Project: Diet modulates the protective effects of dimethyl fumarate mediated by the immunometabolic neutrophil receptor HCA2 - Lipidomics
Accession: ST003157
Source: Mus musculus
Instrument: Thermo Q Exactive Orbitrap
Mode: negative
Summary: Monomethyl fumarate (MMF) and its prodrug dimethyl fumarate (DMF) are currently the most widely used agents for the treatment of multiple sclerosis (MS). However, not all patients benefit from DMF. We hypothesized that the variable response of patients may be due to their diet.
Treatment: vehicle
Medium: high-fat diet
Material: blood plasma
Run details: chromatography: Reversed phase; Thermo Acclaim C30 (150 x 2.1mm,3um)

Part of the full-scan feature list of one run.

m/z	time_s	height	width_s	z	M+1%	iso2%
675.308	285	6.3e4	13	1	57	-
536.884	285	6.1e4	15	-	-	-
604.872	285	5.9e4	15	-	-	-
705.517	285	5.9e4	15	-	-	-
994.593	285	5.7e4	13	-	-	-
879.271	285	4.9e4	16	-	-	-
609.474	285	4.6e4	8	-	-	-
697.949	285	4.2e4	15	-	-	-
458.086	285	4.1e4	14	-	-	-
429.151	285	3.7e4	15	-	-	-
616.465	285	3.7e4	30	-	-	-
441.253	285	3.2e4	15	-	-	-
765.937	285	3.1e4	16	-	-	-
646.428	287	6.5e5	9	1	39	-
515.330	287	4.6e5	12	1	32	-
315.041	287	4.1e5	15	1	10	-
473.364	287	4.0e5	25	1	34	-
662.423	287	3.8e5	9	-	-	-
293.176	287	3.7e5	15	1	20	-
663.426	287	2.7e5	9	1	27	39
325.184	287	2.5e5	13	1	25	-
709.431	287	1.7e5	10	-	-	-
692.433	287	1.7e5	11	-	-	-
341.999	287	1.6e5	15	-	-	-
452.923	287	1.6e5	11	-	-	-
825.149	287	1.4e5	9	-	-	-
495.346	287	1.4e5	18	1	45	-
1213.653	287	1.4e5	7	-	-	-
683.933	287	1.4e5	15	1	23	-
311.168	287	1.3e5	13	1	25	-
339.199	287	1.2e5	15	-	-	-
615.945	287	1.2e5	16	-	-	-
553.198	287	1.0e5	9	-	-	-
472.176	287	9.3e4	7	-	-	-
440.080	287	8.5e4	18	-	-	-
403.358	287	7.4e4	29	-	-	-
495.405	287	7.2e4	9	-	-	-
379.179	287	7.0e4	9	-	-	-
466.938	287	7.0e4	15	-	-	-
509.330	287	6.8e4	12	-	-	-
852.195	287	6.5e4	9	-	-	-
771.177	287	5.9e4	9	-	-	-
636.431	287	5.8e4	12	-	-	-
265.148	287	5.7e4	15	-	-	-
309.173	287	5.7e4	11	-	-	-
520.409	287	5.7e4	18	-	-	-
423.348	287	5.2e4	17	-	-	-
933.575	287	5.2e4	10	-	-	-
893.137	287	5.1e4	10	-	-	-
983.566	287	5.1e4	11	-	-	-
353.200	287	4.9e4	13	-	-	-
571.437	287	4.8e4	15	-	-	-
397.226	287	4.5e4	13	-	-	-
384.935	287	4.1e4	15	-	-	-
548.941	287	3.9e4	13	-	-	-
703.189	287	3.8e4	9	-	-	-
561.973	287	3.8e4	18	-	-	-
631.321	287	3.6e4	12	-	-	-
629.961	287	3.5e4	18	-	-	-
834.551	287	3.4e4	18	-	-	-
349.236	289	4.2e5	9	1	28	-
441.088	289	3.6e5	12	1	24	-
585.487	289	3.5e5	9	1	44	-
993.412	289	2.6e5	9	1	42	-
718.448	289	2.5e5	9	1	52	-
622.409	289	2.2e5	10	1	35	-
925.425	289	2.2e5	9	1	37	-
664.382	289	2.2e5	10	1	35	-
732.369	289	2.2e5	14	-	-	-
689.174	289	2.1e5	9	-	-	-
562.388	289	2.1e5	12	1	30	-
459.327	289	2.0e5	13	1	40	-
800.357	289	1.9e5	9	1	33	-
621.186	289	1.9e5	9	-	-	-
300.005	289	1.7e5	15	-	-	-
366.226	289	1.7e5	10	-	-	-
757.160	289	1.7e5	9	-	-	-
708.488	289	1.7e5	7	-	-	-
721.462	289	1.6e5	9	-	-	-
789.450	289	1.6e5	9	-	-	-
857.437	289	1.6e5	9	-	-	-
411.206	289	1.5e5	9	-	-	-
547.957	289	1.4e5	20	1	21	-
1061.399	289	1.4e5	9	1	48	-
947.590	289	1.3e5	15	1	68	-
485.211	289	1.2e5	9	-	-	-
1297.647	289	1.2e5	7	-	-	-
929.580	289	1.2e5	10	1	70	-
868.344	289	1.2e5	10	1	39	-
429.374	289	9.8e4	17	1	37	-
468.182	289	9.4e4	9	-	-	-
936.332	289	9.2e4	16	-	-	-
311.296	289	7.9e4	15	-	-	-
437.309	289	7.3e4	9	-	-	-
505.335	289	6.9e4	12	-	-	-
417.223	289	6.3e4	9	-	-	-
597.451	289	6.3e4	16	1	30	-
482.198	289	6.2e4	9	-	-	-
653.475	289	6.2e4	9	-	-	-
988.172	289	5.9e4	9	-	-	-
1129.387	289	5.0e4	9	-	-	-
457.330	289	5.0e4	13	-	-	-
563.334	289	4.8e4	10	-	-	-
663.473	289	4.7e4	12	-	-	-
541.388	289	4.7e4	26	-	-	-
945.572	289	4.5e4	15	-	-	-
565.126	289	4.2e4	15	-	-	-
521.420	289	4.2e4	13	-	-	-
496.410	289	4.2e4	8	-	-	-
297.153	289	3.8e4	13	-	-	-
497.167	289	3.8e4	15	-	-	-
576.472	289	3.7e4	16	-	-	-
605.306	289	3.6e4	18	-	-	-
701.527	291	3.1e5	8	1	41	-
1004.318	291	1.1e5	15	-	-	-
657.404	291	9.5e4	15	1	47	-
613.415	291	8.8e4	8	-	-	-
690.491	291	5.6e4	10	-	-	-
473.283	291	5.4e4	16	-	-	-
603.451	291	3.8e4	8	-	-	-
958.571	295	2.0e5	7	1	76	-
475.380	298	2.2e5	20	-	-	-
603.391	298	1.5e5	6	-	-	-
588.404	298	1.5e5	5	-	-	-
545.422	298	1.2e5	19	-	-	-
435.348	300	1.8e5	5	-	-	-
648.425	300	1.4e5	8	-	-	-
519.406	300	1.4e5	30	-	-	-
985.245	300	1.0e5	12	-	-	-
523.263	302	7.5e5	11	1	30	21
1225.547	302	7.1e5	9	1	66	-
832.289	302	3.9e5	11	1	63	-
1293.534	302	3.8e5	7	1	68	-
491.320	302	3.2e5	14	1	44	-
595.263	302	2.6e5	11	-	-	-
900.277	302	2.2e5	11	-	-	-
1009.207	302	1.9e5	12	-	-	-
819.257	302	1.8e5	11	-	-	-
968.265	302	1.7e5	11	-	-	-
713.294	302	1.7e5	12	-	-	-
593.479	303	6.9e5	19	1	39	-
805.242	303	4.6e5	14	1	43	-
659.239	303	1.8e5	9	-	-	-
873.230	305	3.7e5	14	1	48	-
941.218	305	3.4e5	12	-	-	-
615.461	305	2.1e5	21	-	-	-
645.307	305	1.4e5	11	-	-	-
751.270	305	1.2e5	11	-	-	-
1077.193	305	9.4e4	12	-	-	-
457.083	311	4.2e4	13	-	-	-
571.437	311	3.8e4	18	-	-	-
509.330	313	3.9e5	10	1	42	-
978.596	313	3.6e5	9	1	59	26
1005.633	313	1.2e5	9	1	46	-
616.465	313	9.4e4	7	-	-	-
497.362	313	6.8e4	18	-	-	-
670.902	313	6.6e4	15	-	-	-
911.570	313	5.7e4	11	-	-	-
505.336	313	4.1e4	10	-	-	-
613.446	313	3.6e4	22	-	-	-
449.364	316	1.6e5	10	-	-	-
471.346	316	1.1e5	11	-	-	-
937.582	316	8.9e4	8	1	46	-
722.506	316	7.9e4	10	-	-	-
455.390	316	7.7e4	14	-	-	-
499.379	316	7.7e4	34	-	-	-
631.457	316	5.4e4	9	-	-	-
456.393	316	4.3e4	10	-	-	-
550.352	316	4.3e4	7	-	-	-
510.881	316	3.8e4	21	-	-	-
797.555	316	3.5e4	17	-	-	-
792.862	316	3.4e4	27	-	-	-
573.453	318	7.4e5	30	1	41	-
609.474	318	1.4e5	16	1	37	-
535.308	318	1.2e5	8	-	-	-
508.357	318	8.8e4	13	-	-	-
731.410	318	6.4e4	18	-	-	-
632.925	318	5.5e4	30	-	-	-
592.467	318	5.2e4	15	-	-	-
671.284	318	4.6e4	8	-	-	-
582.881	318	4.1e4	15	-	-	-
451.380	318	3.8e4	26	-	-	-
595.435	319	1.9e5	35	-	-	-
547.308	319	1.8e5	10	1	27	-
751.271	319	8.3e4	5	-	-	-
591.464	319	7.1e4	22	-	-	-
683.283	319	7.0e4	8	-	-	-
548.409	319	6.6e4	11	-	-	-
615.296	319	5.7e4	8	-	-	-
550.389	319	5.4e4	11	-	-	-
576.404	319	3.9e4	10	-	-	-
636.425	319	3.2e4	12	-	-	-
472.347	322	7.9e4	14	-	-	-
610.410	322	6.9e4	16	-	-	-
608.431	322	6.7e4	12	-	-	-
518.362	322	5.3e4	11	-	-	-
492.347	323	2.1e5	9	-	-	-
582.415	323	1.6e5	13	1	40	-
522.394	323	1.6e5	11	1	35	-
683.933	323	4.7e4	31	-	-	-
